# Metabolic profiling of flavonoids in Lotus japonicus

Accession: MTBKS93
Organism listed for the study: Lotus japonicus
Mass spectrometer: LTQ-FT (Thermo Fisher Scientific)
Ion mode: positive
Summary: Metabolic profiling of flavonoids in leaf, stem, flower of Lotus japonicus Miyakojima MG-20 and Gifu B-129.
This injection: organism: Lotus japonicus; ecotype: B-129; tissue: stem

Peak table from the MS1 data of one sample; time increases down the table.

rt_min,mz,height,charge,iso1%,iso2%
0.15,294.261,6.5e4,-,-,-
0.23,250.210,5.4e4,-,-,-
0.42,378.031,2.5e4,-,-,-
0.50,250.210,5.5e4,1,12,-
0.63,267.237,4.2e4,1,13,-
0.71,267.237,3.9e4,-,-,-
0.73,250.210,5.5e4,-,-,-
0.75,272.192,5.0e4,-,-,-
0.75,322.296,2.8e4,-,-,-
0.81,250.210,5.1e4,-,-,-
0.81,253.221,2.4e4,-,-,-
0.89,322.296,2.8e4,-,-,-
0.99,267.237,4.1e4,-,-,-
1.06,272.192,4.5e4,-,-,-
1.13,1118.730,2.1e4,-,-,-
1.16,253.221,2.8e4,-,-,-
1.20,250.210,5.2e4,-,-,-
1.20,322.296,3.1e4,-,-,-
1.27,272.192,4.5e4,-,-,-
1.38,267.237,3.5e4,-,-,-
1.38,253.221,2.5e4,-,-,-
1.49,253.221,2.4e4,-,-,-
1.54,267.237,3.4e4,-,-,-
1.54,322.296,2.8e4,-,-,-
1.57,253.221,2.6e4,-,-,-
1.67,267.237,3.3e4,-,-,-
1.71,272.192,3.8e4,-,-,-
1.76,250.210,4.6e4,-,-,-
1.84,322.296,3.1e4,-,-,-
1.92,253.221,2.2e4,-,-,-
2.06,250.210,4.5e4,-,-,-
2.20,272.193,2.6e4,-,-,-
2.22,250.210,4.0e4,-,-,-
2.22,322.296,2.7e4,-,-,-
2.31,253.221,2.2e4,-,-,-
2.41,250.210,4.1e4,-,-,-
2.44,322.296,2.6e4,-,-,-
2.46,267.237,2.7e4,-,-,-
2.47,322.297,2.4e4,-,-,-
2.49,272.192,2.8e4,-,-,-
2.67,250.210,4.1e4,-,-,-
2.68,252.218,1.4e5,-,-,-
2.81,272.192,2.7e4,-,-,-
2.92,250.210,4.1e4,-,-,-
2.99,250.210,3.9e4,1,6,-
3.04,322.296,2.4e4,-,-,-
3.07,272.192,2.5e4,-,-,-
3.22,250.210,4.2e4,1,8,-
3.26,272.192,2.3e4,-,-,-
3.30,295.268,9.6e4,-,-,-
3.35,250.210,3.9e4,-,-,-
3.41,272.192,2.3e4,-,-,-
3.44,250.210,3.9e4,-,-,-
3.64,295.268,9.5e4,-,-,-
3.64,272.192,2.4e4,-,-,-
3.88,272.192,2.1e4,-,-,-
4.01,250.210,3.9e4,-,-,-
4.12,322.296,2.6e4,-,-,-
4.16,295.268,9.3e4,-,-,-
4.27,250.210,3.5e4,-,-,-
4.30,380.034,7.7e4,-,-,-
4.35,295.268,9.1e4,-,-,-
4.43,322.296,2.7e4,-,-,-
4.47,250.210,3.6e4,-,-,-
4.66,266.234,1.5e5,-,-,-
4.68,250.210,3.3e4,1,11,-
4.71,674.134,3.0e4,1,31,51
4.71,272.192,2.1e4,-,-,-
4.72,280.994,5.8e4,-,-,-
4.72,322.296,2.5e4,-,-,-
4.74,317.182,5.9e4,-,-,-
4.79,296.972,6.6e4,-,-,-
4.79,255.945,4.1e4,-,-,-
4.80,265.017,1.1e5,-,-,-
4.80,322.296,2.7e4,-,-,-
4.82,291.113,4.3e4,-,-,-
4.86,818.987,2.8e4,1,45,-
4.88,296.972,1.1e5,-,-,-
4.93,255.945,7.8e4,-,-,-
4.93,816.990,4.9e4,-,-,-
4.93,812.995,2.5e4,-,-,-
4.94,814.993,5.9e4,-,-,-
4.94,285.973,2.1e4,-,-,-
4.96,394.975,3.1e4,-,-,-
4.99,410.953,7.6e4,-,-,-
4.99,257.978,7.3e4,-,-,-
4.99,267.015,5.8e4,-,-,-
4.99,426.931,5.4e4,-,-,-
4.99,483.907,4.0e4,-,-,-
4.99,484.981,3.1e4,-,-,-
4.99,275.135,3.0e4,-,-,-
4.99,333.449,2.8e4,-,-,-
4.99,483.987,2.4e4,-,-,-
4.99,463.408,2.4e4,-,-,-
5.00,255.945,1.0e5,-,-,-
5.00,369.926,5.2e4,-,-,-
5.00,499.885,5.1e4,-,-,-
5.00,455.419,4.8e4,2,33,-
5.00,447.430,3.8e4,2,40,-
5.00,479.992,3.3e4,-,-,-
5.00,312.025,2.8e4,-,-,-
5.00,439.934,2.4e4,-,-,-
5.00,528.387,2.1e4,-,-,-
5.02,390.440,5.8e4,1,33,-
5.02,281.995,5.7e4,-,-,-
5.02,398.428,4.3e4,-,-,-
5.02,385.904,2.9e4,-,-,-
5.02,382.451,2.9e4,-,-,-
5.03,520.398,2.3e4,-,-,-
5.06,482.983,9.2e4,-,-,-
5.08,317.182,1.1e5,-,-,-
5.08,267.014,7.5e4,-,-,-
5.08,348.952,5.2e4,-,-,-
5.11,351.930,4.8e4,-,-,-
5.11,481.989,3.2e4,-,-,-
5.11,343.941,3.1e4,-,-,-
5.12,380.432,2.9e4,-,-,-
5.15,383.410,4.1e4,-,-,-
5.15,294.939,2.1e4,-,-,-
5.18,323.442,5.4e4,-,-,-
5.20,315.453,7.0e4,-,-,-
5.20,348.934,5.2e4,-,-,-
5.20,375.422,4.3e4,-,-,-
5.20,307.464,2.9e4,-,-,-
5.21,359.919,4.3e4,-,-,-
5.21,332.956,3.5e4,-,-,-
5.23,294.265,1.0e5,-,-,-
5.23,263.459,2.1e4,-,-,-
5.24,416.909,5.5e4,-,-,-
5.24,424.898,3.5e4,-,-,-
5.24,271.448,2.6e4,-,-,-
5.24,283.972,2.4e4,-,-,-
5.26,356.941,6.3e4,-,-,-
5.27,255.945,5.4e4,-,-,-
5.27,421.920,2.6e4,-,-,-
5.27,291.961,2.1e4,-,-,-
5.29,348.952,5.4e4,-,-,-
5.29,393.418,3.0e4,-,-,-
5.30,334.163,2.5e4,-,-,-
5.32,255.945,8.8e4,-,-,-
5.32,266.017,5.0e4,-,-,-
5.32,398.428,2.4e4,-,-,-
5.34,257.978,6.5e4,-,-,-
5.34,252.218,5.8e4,-,-,-
5.34,410.953,4.7e4,-,-,-
5.34,426.930,3.4e4,-,-,-
5.35,271.189,1.1e5,-,-,-
5.35,296.972,1.1e5,-,-,-
5.35,499.885,3.2e4,-,-,-
5.35,369.926,3.1e4,-,-,-
5.35,390.439,3.0e4,-,-,-
5.35,275.135,2.7e4,-,-,-
5.35,385.904,2.4e4,-,-,-
5.35,312.025,2.3e4,-,-,-
5.38,266.234,5.0e4,-,-,-
5.38,281.997,2.8e4,-,-,-
5.40,287.163,6.8e4,-,-,-
5.40,252.218,6.5e4,-,-,-
5.40,380.034,3.0e4,-,-,-
5.41,272.192,9.6e4,-,-,-
5.41,271.185,3.4e4,-,-,-
5.43,810.420,2.9e4,2,97,-
5.43,674.134,2.2e4,-,-,-
5.44,816.990,8.1e4,1,24,53
5.44,814.993,7.4e4,1,33,-
5.44,505.364,5.5e4,-,-,-
5.44,288.166,5.3e4,-,-,-
5.44,1123.688,4.4e4,1,62,-
5.44,812.996,3.1e4,-,-,-
5.44,289.161,3.1e4,-,-,-
5.47,273.137,5.3e4,-,-,-
5.49,304.152,2.6e4,-,-,-
5.50,1139.663,7.2e4,1,63,-
5.50,258.900,6.9e4,-,-,-
5.50,378.902,2.7e4,-,-,-
5.50,326.134,2.1e4,-,-,-
5.52,273.138,9.1e4,-,-,-
5.52,310.914,3.7e4,-,-,-
5.54,462.864,3.0e4,-,-,-
5.54,620.780,2.4e4,-,-,-
5.54,294.898,2.3e4,-,-,-
5.54,530.852,2.2e4,-,-,-
5.55,257.164,4.1e4,-,-,-
5.55,552.792,3.6e4,-,-,-
5.55,400.842,3.4e4,-,-,-
5.55,568.766,3.1e4,-,-,-
5.55,636.754,3.0e4,-,-,-
5.55,704.742,2.1e4,-,-,-
5.57,274.874,7.8e4,-,-,-
5.57,394.876,5.6e4,-,-,-
5.57,478.838,4.2e4,-,-,-
5.57,426.824,3.8e4,-,-,-
5.57,484.804,3.5e4,-,-,-
5.57,546.826,3.3e4,-,-,-
5.57,562.800,3.2e4,-,-,-
5.57,378.860,3.0e4,-,-,-
5.57,630.789,2.7e4,-,-,-
5.57,652.728,2.6e4,-,-,-
5.57,500.778,2.6e4,-,-,-
5.57,584.740,2.2e4,-,-,-
5.57,614.814,2.2e4,-,-,-
5.57,646.762,2.2e4,-,-,-
5.58,258.901,1.0e5,-,-,-
5.58,326.888,7.8e4,-,-,-
5.58,342.862,7.5e4,-,-,-
5.58,410.850,6.2e4,-,-,-
5.58,416.816,4.1e4,-,-,-
5.58,310.872,4.0e4,-,-,-
5.58,494.812,3.5e4,-,-,-
5.58,310.914,3.5e4,-,-,-
5.58,432.790,2.6e4,-,-,-
5.58,332.833,2.5e4,-,-,-
5.60,274.875,7.7e4,-,-,-
5.60,326.846,4.1e4,-,-,-
5.60,358.836,3.3e4,-,-,-
5.60,394.834,3.1e4,-,-,-
5.60,264.845,2.3e4,-,-,-
5.61,484.783,2.5e4,-,-,-
5.61,384.847,2.4e4,-,-,-
5.61,552.772,2.1e4,-,-,-
5.63,316.860,3.9e4,-,-,-
5.63,400.821,3.9e4,-,-,-
5.63,416.796,3.8e4,-,-,-
5.63,468.809,2.4e4,-,-,-
5.64,332.834,6.3e4,-,-,-
5.64,257.164,3.8e4,-,-,-
5.64,474.755,2.3e4,-,-,-
5.64,558.717,2.2e4,-,-,-
5.64,542.743,2.2e4,-,-,-
5.66,254.817,6.4e4,-,-,-
5.66,390.793,3.7e4,-,-,-
5.66,406.767,3.6e4,-,-,-
5.66,550.686,2.8e4,-,-,-
5.66,464.726,2.6e4,-,-,-
5.66,408.764,2.4e4,-,-,-
5.66,624.619,2.4e4,-,-,-
5.66,306.831,2.3e4,-,-,-
5.67,322.805,5.3e4,-,-,-
5.67,482.697,3.0e4,-,-,-
5.67,540.656,2.9e4,-,-,-
5.67,324.802,2.7e4,-,-,-
5.67,382.761,2.1e4,-,-,-
5.69,270.791,6.7e4,-,-,-
5.69,472.668,3.2e4,-,-,-
5.69,614.590,2.6e4,-,-,-
5.69,456.694,2.5e4,-,-,-
5.69,616.587,2.3e4,-,-,-
5.69,480.700,2.2e4,-,-,-
5.70,396.738,3.7e4,-,-,-
5.70,289.161,3.6e4,-,-,-
5.70,314.773,3.6e4,-,-,-
5.70,388.706,3.3e4,-,-,-
5.70,312.776,3.3e4,-,-,-
5.70,398.735,3.3e4,-,-,-
5.70,530.627,2.6e4,-,-,-
5.70,622.532,2.4e4,-,-,-
5.70,606.558,2.4e4,-,-,-
5.70,470.671,2.4e4,-,-,-
5.70,386.709,2.3e4,-,-,-
5.70,464.636,2.2e4,-,-,-
5.70,538.570,2.1e4,-,-,-
5.72,328.750,5.5e4,-,-,-
5.72,256.814,5.2e4,-,-,-
5.72,330.747,4.9e4,-,-,-
5.72,404.680,3.3e4,-,-,-
5.72,546.602,3.2e4,-,-,-
5.72,260.762,2.9e4,-,-,-
5.72,548.599,2.7e4,-,-,-
5.72,402.683,2.6e4,-,-,-
5.72,320.718,2.6e4,-,-,-
5.72,262.759,2.5e4,-,-,-
5.72,478.614,2.5e4,-,-,-
5.72,620.535,2.4e4,-,-,-
5.72,462.639,2.2e4,-,-,-
5.74,280.820,5.5e4,-,-,-
5.74,272.788,4.1e4,-,-,-
5.74,412.712,4.0e4,-,-,-
5.74,414.709,3.7e4,-,-,-
5.74,346.721,3.3e4,-,-,-
5.74,488.642,3.3e4,-,-,-
5.74,344.724,3.2e4,-,-,-
5.74,354.753,3.1e4,-,-,-
5.74,562.576,3.0e4,-,-,-
5.74,556.631,2.8e4,-,-,-
5.74,574.603,2.4e4,-,-,-
5.74,420.654,2.2e4,-,-,-
5.74,630.563,2.1e4,-,-,-
5.75,264.846,1.1e5,-,-,-
5.75,338.779,6.4e4,-,-,-
5.75,270.791,6.3e4,-,-,-
5.75,422.741,4.9e4,-,-,-
5.75,290.848,4.1e4,-,-,-
5.75,498.671,3.3e4,-,-,-
5.75,340.776,3.2e4,-,-,-
5.75,572.605,3.1e4,-,-,-
5.75,266.843,3.1e4,-,-,-
5.75,566.660,3.0e4,-,-,-
5.75,424.738,2.7e4,-,-,-
5.75,640.593,2.7e4,-,-,-
5.75,496.674,2.6e4,-,-,-
5.75,582.634,2.5e4,-,-,-
5.75,430.683,2.5e4,-,-,-
5.75,438.715,2.5e4,-,-,-
5.75,490.729,2.3e4,-,-,-
5.75,282.816,2.3e4,-,-,-
5.77,274.875,8.3e4,-,-,-
5.77,348.808,6.8e4,-,-,-
5.77,364.782,4.9e4,-,-,-
5.77,516.732,3.7e4,-,-,-
5.77,432.770,3.4e4,-,-,-
5.77,506.703,3.2e4,-,-,-
5.77,416.796,3.2e4,-,-,-
5.77,342.863,2.9e4,-,-,-
5.77,508.700,2.9e4,-,-,-
5.77,590.666,2.4e4,-,-,-
5.77,666.598,2.3e4,-,-,-
5.77,592.663,2.3e4,-,-,-
5.78,358.836,3.9e4,-,-,-
5.80,282.906,6.1e4,-,-,-
5.80,292.935,4.5e4,-,-,-
5.80,276.961,3.0e4,-,-,-
5.80,266.932,3.0e4,-,-,-
5.80,350.894,2.3e4,-,-,-
5.81,378.984,6.1e4,-,-,-
5.81,363.010,5.2e4,-,-,-
5.81,289.161,4.7e4,-,-,-
5.81,436.943,3.8e4,-,-,-
5.81,452.917,2.8e4,-,-,-
5.83,341.028,1.3e5,1,7,14
5.83,325.054,6.7e4,-,-,-
5.83,294.265,4.9e4,-,-,-
5.83,495.064,4.0e4,-,-,-
5.83,379.968,3.0e4,-,-,-
5.84,399.146,4.2e4,-,-,-
5.84,342.012,3.8e4,-,-,-
5.84,354.084,3.4e4,-,-,-
5.84,363.994,2.6e4,-,-,-
5.84,381.262,2.1e4,-,-,-
5.86,252.218,4.3e4,-,-,-
5.88,250.210,3.3e4,-,-,-
5.89,338.255,3.5e4,-,-,-
5.94,557.151,6.8e4,1,19,6
5.94,279.049,2.6e4,-,-,-
5.94,263.995,2.3e4,-,-,-
5.96,519.195,5.7e4,1,18,-
5.99,345.098,2.5e4,-,-,-
6.02,263.995,3.0e4,-,-,-
6.06,287.163,8.6e4,-,-,-
6.06,295.115,4.4e4,-,-,-
6.06,666.250,3.3e4,1,28,-
6.06,266.234,2.6e4,-,-,-
6.06,726.271,2.1e4,-,-,-
6.07,358.136,9.3e4,1,9,-
6.07,504.159,5.7e4,1,16,-
6.07,388.147,3.2e4,1,13,-
6.07,344.120,2.9e4,-,-,-
6.07,393.083,2.7e4,-,-,-
6.09,354.214,9.1e4,1,14,-
6.09,328.125,9.1e4,1,11,-
6.09,652.234,8.1e4,1,26,-
6.09,543.135,2.2e4,-,-,-
6.10,271.189,5.1e4,-,-,-
6.13,342.141,9.4e4,1,11,-
6.13,408.141,3.3e4,2,32,-
6.15,289.104,3.8e4,-,-,-
6.15,310.224,3.1e4,-,-,-
6.17,301.188,3.5e4,-,-,-
6.17,252.098,2.1e4,-,-,-
6.18,401.133,3.7e4,-,-,-
6.20,289.104,6.7e4,1,12,-
6.20,310.224,5.4e4,1,13,-
6.20,751.232,3.3e4,1,32,-
6.20,520.226,2.9e4,-,-,-
6.20,460.205,2.5e4,-,-,-
6.20,293.065,2.1e4,-,-,-
6.20,811.254,2.1e4,-,-,-
6.21,357.141,1.3e5,1,15,-
6.21,439.144,1.2e5,1,13,-
6.21,434.189,1.2e5,1,17,-
6.21,713.276,4.2e4,1,26,-
6.21,519.195,3.4e4,-,-,-
6.21,735.258,3.0e4,1,27,-
6.21,394.125,2.6e4,2,30,-
6.23,252.218,4.3e4,-,-,-
6.23,737.216,3.3e4,1,30,-
6.25,295.268,3.9e4,-,-,-
6.25,721.242,2.3e4,-,-,-
6.26,533.196,2.6e4,-,-,-
6.26,317.183,2.1e4,-,-,-
6.28,266.234,4.0e4,-,-,-
6.28,699.260,2.8e4,-,-,-
6.28,493.119,2.2e4,-,-,-
6.28,352.261,2.1e4,-,-,-
6.29,381.081,1.3e5,1,12,7
6.29,387.117,2.7e4,2,40,-
6.29,495.117,2.1e4,-,-,-
6.31,360.152,9.0e4,1,14,-
6.31,365.107,5.1e4,-,-,-
6.31,814.288,3.3e4,1,24,-
6.31,519.181,3.2e4,-,-,-
